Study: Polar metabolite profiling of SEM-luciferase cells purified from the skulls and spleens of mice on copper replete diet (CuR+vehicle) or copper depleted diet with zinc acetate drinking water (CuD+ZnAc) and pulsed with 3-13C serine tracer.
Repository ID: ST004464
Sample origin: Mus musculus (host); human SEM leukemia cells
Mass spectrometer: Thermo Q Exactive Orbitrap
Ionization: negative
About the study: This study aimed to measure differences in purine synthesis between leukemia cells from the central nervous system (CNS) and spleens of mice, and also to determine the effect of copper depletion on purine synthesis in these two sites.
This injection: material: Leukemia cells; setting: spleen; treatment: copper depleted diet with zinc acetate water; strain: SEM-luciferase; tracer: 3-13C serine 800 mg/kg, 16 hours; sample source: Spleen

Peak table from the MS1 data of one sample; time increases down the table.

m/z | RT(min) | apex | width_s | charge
258.095 | 5.21 | 9.2e5 | 21 | -
394.909 | 5.21 | 9.0e5 | 12 | -
333.020 | 5.21 | 5.8e5 | 15 | -
226.019 | 5.21 | 5.5e5 | 17 | -
84.332 | 5.23 | 4.6e5 | 15 | -
595.994 | 5.25 | 1.4e6 | 31 | -
154.996 | 5.25 | 7.1e5 | 9 | -
377.055 | 5.27 | 3.0e6 | 7 | -
394.752 | 5.27 | 2.2e6 | 50 | -
83.025 | 5.27 | 1.0e6 | 8 | -
277.010 | 5.27 | 9.1e5 | 45 | -
218.990 | 5.27 | 8.4e5 | 8 | -
380.988 | 5.27 | 7.2e5 | 35 | -
237.062 | 5.27 | 5.7e5 | 8 | -
241.975 | 5.27 | 5.4e5 | 8 | -
161.036 | 5.29 | 6.6e5 | 8 | -
145.014 | 5.31 | 3.0e6 | 9 | -
761.971 | 5.32 | 9.0e5 | 18 | -
230.009 | 5.32 | 6.3e5 | 22 | -
399.961 | 5.32 | 5.9e5 | 9 | -
271.036 | 5.32 | 5.4e5 | 10 | -
584.978 | 5.34 | 1.2e6 | 58 | -
283.988 | 5.36 | 1.5e6 | 24 | -
199.991 | 5.36 | 8.4e5 | 6 | -
217.020 | 5.38 | 9.2e5 | 10 | -
708.148 | 5.40 | 9.8e5 | 20 | -
139.023 | 5.40 | 6.4e5 | 7 | -
396.998 | 5.42 | 1.1e6 | 25 | -
192.024 | 5.42 | 1.1e6 | 22 | -
396.935 | 5.42 | 7.7e5 | 12 | -
340.205 | 5.42 | 6.5e5 | 8 | -
415.010 | 5.44 | 2.7e6 | 29 | -
425.005 | 5.44 | 9.2e5 | 28 | -
605.004 | 5.44 | 7.6e5 | 27 | -
152.036 | 5.44 | 4.8e5 | 6 | -
608.976 | 5.46 | 8.3e5 | 26 | -
91.717 | 5.46 | 6.3e5 | 14 | -
225.997 | 5.46 | 6.3e5 | 9 | -
226.997 | 5.48 | 2.3e6 | 28 | -
115.004 | 5.48 | 1.4e6 | 24 | -
83.014 | 5.50 | 2.2e6 | 23 | -
383.049 | 5.50 | 2.0e6 | 28 | -
394.917 | 5.50 | 1.2e6 | 31 | -
124.988 | 5.50 | 1.0e6 | 19 | -
365.038 | 5.50 | 9.0e5 | 17 | -
228.994 | 5.50 | 8.6e5 | 16 | -
395.024 | 5.50 | 6.9e5 | 6 | -
175.014 | 5.50 | 6.2e5 | 17 | -
277.991 | 5.52 | 1.3e6 | 28 | -
791.018 | 5.52 | 1.2e6 | 8 | -
364.053 | 5.52 | 1.2e6 | 14 | -
406.994 | 5.52 | 8.2e5 | 29 | -
154.994 | 5.52 | 6.0e5 | 13 | -
144.030 | 5.52 | 5.8e5 | 23 | -
284.268 | 5.52 | 5.5e5 | 16 | -
71.014 | 5.54 | 1.9e6 | 20 | -
208.986 | 5.54 | 1.3e6 | 22 | -
153.993 | 5.54 | 1.2e6 | 9 | -
112.012 | 5.54 | 1.1e6 | 20 | -
245.016 | 5.54 | 6.6e5 | 20 | -
84.332 | 5.54 | 3.7e5 | 32 | -
392.037 | 5.56 | 1.4e6 | 29 | -
100.012 | 5.56 | 8.3e5 | 17 | -
373.023 | 5.56 | 8.1e5 | 17 | -
410.048 | 5.56 | 6.3e5 | 17 | -
161.036 | 5.56 | 4.1e5 | 14 | -
174.013 | 5.58 | 2.3e6 | 24 | -
410.961 | 5.58 | 7.6e5 | 22 | -
219.015 | 5.58 | 7.1e5 | 12 | -
174.002 | 5.58 | 6.1e5 | 7 | -
259.971 | 5.58 | 5.9e5 | 14 | -
201.021 | 5.58 | 4.4e5 | 16 | -
261.010 | 5.58 | 4.2e5 | 8 | -
216.015 | 5.59 | 1.8e6 | 23 | -
395.008 | 5.59 | 1.7e6 | 19 | -
394.760 | 5.59 | 1.0e6 | 26 | -
134.047 | 5.59 | 6.7e5 | 45 | -
257.873 | 5.59 | 5.2e5 | 20 | -
232.986 | 5.59 | 5.1e5 | 14 | -
144.002 | 5.61 | 1.5e6 | 23 | -
389.007 | 5.61 | 6.9e5 | 9 | -
537.010 | 5.63 | 1.1e6 | 26 | -
118.015 | 5.63 | 5.1e5 | 16 | -
189.005 | 5.63 | 3.6e5 | 12 | -
390.038 | 5.65 | 2.8e6 | 31 | -
555.022 | 5.65 | 1.9e6 | 28 | 1
127.004 | 5.65 | 1.6e6 | 37 | -
148.034 | 5.65 | 5.6e5 | 15 | -
82.954 | 5.65 | 5.5e5 | 19 | -
110.025 | 5.67 | 9.8e5 | 27 | -
277.997 | 5.67 | 6.3e5 | 10 | -
152.036 | 5.67 | 5.1e5 | 7 | -
235.978 | 5.67 | 4.6e5 | 13 | -
198.986 | 5.67 | 4.3e5 | 7 | -
306.971 | 5.69 | 7.1e5 | 6 | -
429.936 | 5.69 | 5.5e5 | 13 | -
136.994 | 5.69 | 5.0e5 | 29 | -
381.971 | 5.69 | 4.5e5 | 12 | -
390.049 | 5.69 | 4.4e5 | 12 | -
408.048 | 5.71 | 9.0e5 | 32 | -
232.993 | 5.71 | 4.9e5 | 9 | -
394.901 | 5.71 | 4.6e5 | 12 | -
84.332 | 5.71 | 4.5e5 | 26 | -
111.020 | 5.71 | 4.4e5 | 7 | -
146.018 | 5.71 | 4.2e5 | 12 | -
109.041 | 5.71 | 3.9e5 | 10 | -
130.088 | 5.71 | 3.8e5 | 9 | -
312.173 | 5.73 | 6.9e5 | 21 | -
297.883 | 5.73 | 6.3e5 | 16 | -
338.958 | 5.75 | 1.2e6 | 10 | -
154.981 | 5.75 | 4.4e5 | 8 | -
585.982 | 5.75 | 4.1e5 | 14 | -
142.963 | 5.75 | 4.0e5 | 7 | -
88.107 | 5.75 | 3.8e5 | 14 | -
822.914 | 5.77 | 1.0e6 | 19 | -
246.024 | 5.77 | 5.2e5 | 13 | -
340.205 | 5.77 | 4.2e5 | 12 | -
194.011 | 5.77 | 3.7e5 | 14 | -
210.983 | 5.77 | 3.2e5 | 8 | -
428.933 | 5.79 | 2.2e6 | 17 | -
228.951 | 5.79 | 6.3e5 | 12 | -
126.968 | 5.79 | 5.7e5 | 13 | -
256.237 | 5.79 | 4.4e5 | 14 | -
125.900 | 5.79 | 3.9e5 | 9 | -
94.981 | 5.81 | 5.5e5 | 22 | -
91.717 | 5.83 | 4.7e5 | 9 | -
137.025 | 5.83 | 3.7e5 | 6 | -
300.018 | 5.83 | 2.9e5 | 15 | -
135.971 | 5.83 | 2.6e5 | 8 | -
790.973 | 5.85 | 7.7e5 | 21 | -
221.082 | 5.85 | 4.6e5 | 12 | -
90.327 | 5.85 | 2.6e5 | 13 | -
116.072 | 5.87 | 2.7e6 | 22 | -
834.906 | 5.87 | 9.2e5 | 66 | -
201.026 | 5.87 | 7.8e5 | 30 | -
155.976 | 5.87 | 4.5e5 | 8 | -
151.981 | 5.88 | 1.3e6 | 8 | -
722.164 | 5.88 | 7.4e5 | 36 | -
246.043 | 5.88 | 6.1e5 | 27 | -
129.031 | 5.88 | 5.6e5 | 103 | -
258.093 | 5.88 | 5.2e5 | 22 | -
815.923 | 5.88 | 4.2e5 | 14 | -
133.014 | 5.88 | 4.2e5 | 6 | -
260.969 | 5.88 | 4.0e5 | 19 | -
593.983 | 5.88 | 3.6e5 | 6 | -
492.933 | 5.88 | 3.4e5 | 6 | -
88.218 | 5.88 | 2.5e5 | 14 | -
172.023 | 5.90 | 6.5e5 | 19 | -
319.004 | 5.90 | 5.4e5 | 13 | -
495.977 | 5.90 | 4.6e5 | 17 | -
164.018 | 5.90 | 4.3e5 | 19 | -
791.002 | 5.92 | 1.1e6 | 8 | -
791.018 | 5.92 | 1.1e6 | 15 | -
418.943 | 5.92 | 6.7e5 | 21 | -
228.979 | 5.92 | 5.5e5 | 14 | -
201.021 | 5.92 | 3.8e5 | 9 | -
134.007 | 5.92 | 3.4e5 | 9 | -
141.017 | 5.94 | 3.1e6 | 23 | -
257.996 | 5.94 | 2.0e6 | 12 | -
395.008 | 5.94 | 1.4e6 | 20 | -
378.972 | 5.94 | 6.0e5 | 23 | -
156.996 | 5.94 | 4.4e5 | 19 | -
152.985 | 5.94 | 4.3e5 | 34 | -
234.970 | 5.94 | 3.9e5 | 15 | -
123.986 | 5.94 | 3.0e5 | 7 | -
228.997 | 5.96 | 5.8e5 | 8 | -
233.977 | 5.96 | 4.3e5 | 16 | -
277.997 | 5.96 | 3.5e5 | 16 | -
483.900 | 5.96 | 2.9e5 | 8 | -
141.018 | 5.98 | 2.3e6 | 7 | -
395.172 | 5.98 | 6.6e5 | 9 | -
490.953 | 5.98 | 4.7e5 | 7 | -
345.028 | 5.98 | 3.5e5 | 8 | -
88.108 | 5.98 | 2.9e5 | 7 | -
101.025 | 6.00 | 3.2e6 | 7 | -
760.969 | 6.00 | 2.3e6 | 87 | 1
108.004 | 6.00 | 3.0e5 | 22 | -
114.056 | 6.02 | 2.9e6 | 12 | -
120.070 | 6.02 | 2.3e6 | 21 | -
203.037 | 6.02 | 7.3e5 | 12 | -
568.984 | 6.02 | 3.5e5 | 9 | -
130.088 | 6.02 | 3.0e5 | 9 | -
363.039 | 6.04 | 2.7e6 | 13 | -
126.905 | 6.04 | 1.2e6 | 5 | -
274.026 | 6.04 | 8.5e5 | 12 | -
300.018 | 6.04 | 8.0e5 | 6 | -
247.027 | 6.04 | 6.6e5 | 10 | -
293.033 | 6.04 | 4.9e5 | 7 | -
294.994 | 6.04 | 4.8e5 | 38 | -
493.065 | 6.04 | 4.2e5 | 12 | -
173.027 | 6.04 | 3.4e5 | 9 | -
605.004 | 6.04 | 2.6e5 | 7 | -
187.098 | 6.06 | 1.3e6 | 14 | -
159.011 | 6.06 | 1.2e6 | 12 | -
319.049 | 6.06 | 7.2e5 | 16 | -
362.043 | 6.06 | 5.5e5 | 14 | -
377.055 | 6.06 | 3.8e5 | 12 | -
173.046 | 6.06 | 3.6e5 | 12 | -
406.994 | 6.06 | 3.4e5 | 12 | -
112.004 | 6.06 | 2.7e5 | 10 | -
207.051 | 6.08 | 2.1e6 | 58 | -
392.037 | 6.08 | 1.7e6 | 16 | -
126.020 | 6.08 | 4.8e5 | 86 | -
505.065 | 6.08 | 3.5e5 | 10 | -
588.991 | 6.10 | 1.2e6 | 10 | -
318.738 | 6.10 | 3.7e5 | 7 | -
776.963 | 6.10 | 3.2e5 | 8 | -
503.050 | 6.12 | 8.1e5 | 12 | -
316.740 | 6.12 | 7.4e5 | 12 | -
389.820 | 6.12 | 5.8e5 | 16 | -
699.012 | 6.12 | 5.2e5 | 13 | -
537.010 | 6.12 | 4.9e5 | 10 | -
270.043 | 6.12 | 4.2e5 | 13 | -
407.065 | 6.12 | 3.3e5 | 9 | -
390.038 | 6.14 | 3.1e6 | 15 | -
333.047 | 6.14 | 2.1e6 | 13 | 1
382.966 | 6.14 | 1.9e6 | 17 | 1
593.961 | 6.14 | 1.9e6 | 13 | 1
555.022 | 6.14 | 1.7e6 | 12 | 1
287.041 | 6.14 | 1.5e6 | 15 | -
386.974 | 6.14 | 1.5e6 | 10 | -
142.015 | 6.14 | 1.5e6 | 14 | -
378.989 | 6.14 | 9.3e5 | 9 | -
373.023 | 6.14 | 7.9e5 | 22 | -
608.975 | 6.14 | 7.1e5 | 16 | -
447.060 | 6.14 | 7.0e5 | 13 | -
730.993 | 6.14 | 6.3e5 | 6 | -
390.050 | 6.14 | 5.2e5 | 18 | -
728.995 | 6.14 | 5.1e5 | 8 | -
393.039 | 6.14 | 4.6e5 | 15 | -
465.070 | 6.14 | 4.1e5 | 14 | -
431.096 | 6.14 | 3.5e5 | 9 | -
359.063 | 6.14 | 3.0e5 | 8 | -
171.103 | 6.14 | 3.0e5 | 9 | -
185.010 | 6.14 | 2.4e5 | 12 | -
120.999 | 6.15 | 3.1e6 | 12 | -
165.997 | 6.15 | 2.4e6 | 12 | -
254.016 | 6.15 | 2.0e6 | 14 | -
172.026 | 6.15 | 2.0e6 | 16 | -
275.041 | 6.15 | 1.6e6 | 25 | -
249.062 | 6.15 | 1.4e6 | 45 | -
247.046 | 6.15 | 9.9e5 | 17 | -
381.971 | 6.15 | 9.1e5 | 9 | -
146.046 | 6.15 | 8.3e5 | 15 | -
351.961 | 6.15 | 7.1e5 | 5 | -
335.063 | 6.15 | 6.8e5 | 14 | -
292.012 | 6.15 | 6.3e5 | 8 | -
315.037 | 6.15 | 5.3e5 | 9 | -
573.092 | 6.15 | 4.7e5 | 18 | -
152.996 | 6.15 | 4.7e5 | 14 | -
122.007 | 6.15 | 4.4e5 | 13 | -
229.036 | 6.15 | 4.1e5 | 16 | -
114.020 | 6.15 | 3.6e5 | 14 | -
495.081 | 6.15 | 2.9e5 | 10 | -
91.250 | 6.15 | 2.9e5 | 10 | -
241.021 | 6.17 | 3.1e6 | 9 | -
127.004 | 6.17 | 2.7e6 | 15 | -
150.002 | 6.17 | 2.3e6 | 8 | -
167.005 | 6.17 | 2.1e6 | 9 | -
189.022 | 6.17 | 2.1e6 | 6 | -
197.031 | 6.17 | 1.4e6 | 7 | -
287.059 | 6.17 | 1.2e6 | 17 | -
187.025 | 6.17 | 1.1e6 | 10 | -
203.057 | 6.17 | 1.1e6 | 13 | -
231.051 | 6.17 | 1.1e6 | 14 | -
189.041 | 6.17 | 9.1e5 | 14 | -
203.020 | 6.17 | 9.0e5 | 12 | -
236.005 | 6.17 | 8.4e5 | 13 | -
123.015 | 6.17 | 7.9e5 | 8 | -
334.991 | 6.17 | 6.9e5 | 13 | -
201.982 | 6.17 | 6.0e5 | 14 | -
112.012 | 6.17 | 5.6e5 | 51 | -
782.950 | 6.17 | 5.3e5 | 12 | -
319.988 | 6.17 | 5.2e5 | 13 | -
188.025 | 6.17 | 4.9e5 | 5 | -
237.062 | 6.17 | 4.3e5 | 28 | -
395.177 | 6.17 | 4.1e5 | 10 | -
244.008 | 6.17 | 4.0e5 | 8 | -
124.988 | 6.17 | 3.5e5 | 14 | -
405.069 | 6.17 | 3.5e5 | 9 | -
178.044 | 6.17 | 3.2e5 | 12 | -
154.981 | 6.17 | 3.2e5 | 18 | -
345.064 | 6.17 | 3.0e5 | 8 | -
171.067 | 6.17 | 2.9e5 | 15 | -
100.012 | 6.17 | 2.8e5 | 7 | -
380.987 | 6.19 | 3.0e6 | 18 | 1
265.057 | 6.19 | 2.7e6 | 14 | -
126.905 | 6.19 | 2.4e6 | 14 | -
460.079 | 6.19 | 2.1e6 | 23 | -
296.476 | 6.19 | 1.0e6 | 14 | -
423.060 | 6.19 | 9.7e5 | 12 | -
193.036 | 6.19 | 7.5e5 | 14 | -
274.481 | 6.19 | 7.2e5 | 12 | -
162.041 | 6.19 | 7.2e5 | 47 | -
278.014 | 6.19 | 7.2e5 | 10 | -
219.015 | 6.19 | 6.9e5 | 49 | -
379.979 | 6.19 | 6.4e5 | 22 | -
257.996 | 6.19 | 5.7e5 | 8 | -
200.057 | 6.19 | 5.3e5 | 12 | -
307.970 | 6.19 | 4.4e5 | 9 | -
495.064 | 6.19 | 4.4e5 | 10 | -
463.081 | 6.19 | 4.2e5 | 20 | -
131.024 | 6.19 | 4.0e5 | 45 | -
657.037 | 6.19 | 3.6e5 | 14 | -
476.074 | 6.19 | 3.0e5 | 10 | -
392.049 | 6.19 | 2.6e5 | 14 | -
159.030 | 6.21 | 1.3e6 | 21 | -
387.822 | 6.21 | 1.3e6 | 15 | -
318.933 | 6.21 | 6.5e5 | 14 | -
215.838 | 6.21 | 6.5e5 | 16 | -
228.997 | 6.21 | 6.5e5 | 6 | -
343.066 | 6.21 | 6.1e5 | 18 | -
269.213 | 6.21 | 5.9e5 | 24 | -
149.046 | 6.21 | 5.6e5 | 13 | -
477.070 | 6.21 | 4.9e5 | 30 | -
397.042 | 6.21 | 4.7e5 | 17 | -
244.055 | 6.21 | 4.6e5 | 22 | -
116.035 | 6.21 | 4.4e5 | 49 | -
373.079 | 6.21 | 4.3e5 | 6 | -
213.041 | 6.21 | 4.3e5 | 24 | -
243.024 | 6.21 | 4.3e5 | 12 | -
171.139 | 6.21 | 4.2e5 | 64 | -
136.994 | 6.21 | 3.3e5 | 23 | -
275.973 | 6.21 | 3.1e5 | 15 | -
278.060 | 6.21 | 2.7e5 | 18 | -
307.068 | 6.21 | 2.6e5 | 9 | -
283.265 | 6.23 | 3.2e6 | 67 | -
219.051 | 6.23 | 1.9e6 | 14 | -
125.025 | 6.23 | 8.1e5 | 24 | -
265.148 | 6.23 | 6.9e5 | 46 | -
197.978 | 6.23 | 6.2e5 | 58 | -
143.108 | 6.23 | 5.4e5 | 57 | -
125.900 | 6.23 | 5.1e5 | 14 | -
345.084 | 6.23 | 4.7e5 | 21 | -
517.212 | 6.23 | 4.2e5 | 36 | -
171.988 | 6.23 | 4.0e5 | 27 | -
351.012 | 6.23 | 3.1e5 | 17 | -
215.057 | 6.23 | 2.8e5 | 17 | -
100.004 | 6.25 | 1.1e6 | 57 | -
206.991 | 6.25 | 6.9e5 | 16 | -
277.038 | 6.25 | 6.4e5 | 13 | -
183.988 | 6.25 | 5.4e5 | 21 | -
128.010 | 6.25 | 4.3e5 | 27 | -
210.034 | 6.25 | 4.1e5 | 23 | -
266.061 | 6.25 | 4.1e5 | 10 | -
389.073 | 6.25 | 3.8e5 | 13 | -
237.487 | 6.25 | 3.6e5 | 9 | -
118.999 | 6.25 | 3.4e5 | 28 | -
185.046 | 6.25 | 3.3e5 | 14 | -
179.035 | 6.25 | 3.1e5 | 8 | -
183.000 | 6.25 | 2.9e5 | 16 | -
255.013 | 6.25 | 2.6e5 | 13 | -
164.029 | 6.25 | 2.2e5 | 12 | -
180.067 | 6.27 | 2.9e6 | 15 | -
277.057 | 6.27 | 2.5e6 | 27 | -
531.118 | 6.27 | 2.4e6 | 17 | 1
153.020 | 6.27 | 2.0e6 | 23 | -
113.025 | 6.27 | 1.9e6 | 27 | -
218.036 | 6.27 | 1.7e6 | 10 | -
123.902 | 6.27 | 1.6e6 | 65 | -
260.055 | 6.27 | 1.6e6 | 15 | -
458.904 | 6.27 | 1.4e6 | 39 | -
545.113 | 6.27 | 1.4e6 | 10 | 1
293.052 | 6.27 | 1.3e6 | 29 | -
469.085 | 6.27 | 1.3e6 | 16 | -
475.072 | 6.27 | 1.3e6 | 15 | -
374.079 | 6.27 | 1.3e6 | 12 | -
114.936 | 6.27 | 1.0e6 | 29 | -
457.061 | 6.27 | 9.8e5 | 16 | -
487.095 | 6.27 | 9.1e5 | 14 | -
401.059 | 6.27 | 8.8e5 | 43 | -
125.900 | 6.27 | 7.2e5 | 10 | -
143.035 | 6.27 | 6.8e5 | 22 | -
193.024 | 6.27 | 6.2e5 | 30 | -
199.025 | 6.27 | 5.9e5 | 25 | -
233.048 | 6.27 | 5.5e5 | 15 | -
165.020 | 6.27 | 5.4e5 | 67 | -
241.036 | 6.27 | 5.2e5 | 18 | -
279.037 | 6.27 | 4.7e5 | 12 | -
127.040 | 6.27 | 4.7e5 | 12 | -
283.044 | 6.27 | 4.6e5 | 12 | -
181.015 | 6.27 | 4.4e5 | 24 | -
319.021 | 6.27 | 4.0e5 | 17 | -
135.971 | 6.27 | 3.8e5 | 70 | -
108.004 | 6.27 | 3.8e5 | 22 | -
367.008 | 6.27 | 3.7e5 | 36 | -
295.068 | 6.27 | 3.7e5 | 7 | -
387.019 | 6.27 | 3.4e5 | 28 | -
167.035 | 6.27 | 2.9e5 | 30 | -
453.090 | 6.29 | 2.4e6 | 16 | 1
169.015 | 6.29 | 1.9e6 | 22 | -
157.124 | 6.29 | 1.3e6 | 62 | -
297.047 | 6.29 | 1.0e6 | 9 | -
186.087 | 6.29 | 9.8e5 | 13 | -
323.044 | 6.29 | 8.7e5 | 20 | -
284.268 | 6.29 | 6.7e5 | 67 | -
253.033 | 6.29 | 6.6e5 | 10 | -
215.020 | 6.29 | 6.1e5 | 13 | -
433.064 | 6.29 | 5.2e5 | 15 | -
679.020 | 6.29 | 4.9e5 | 15 | -
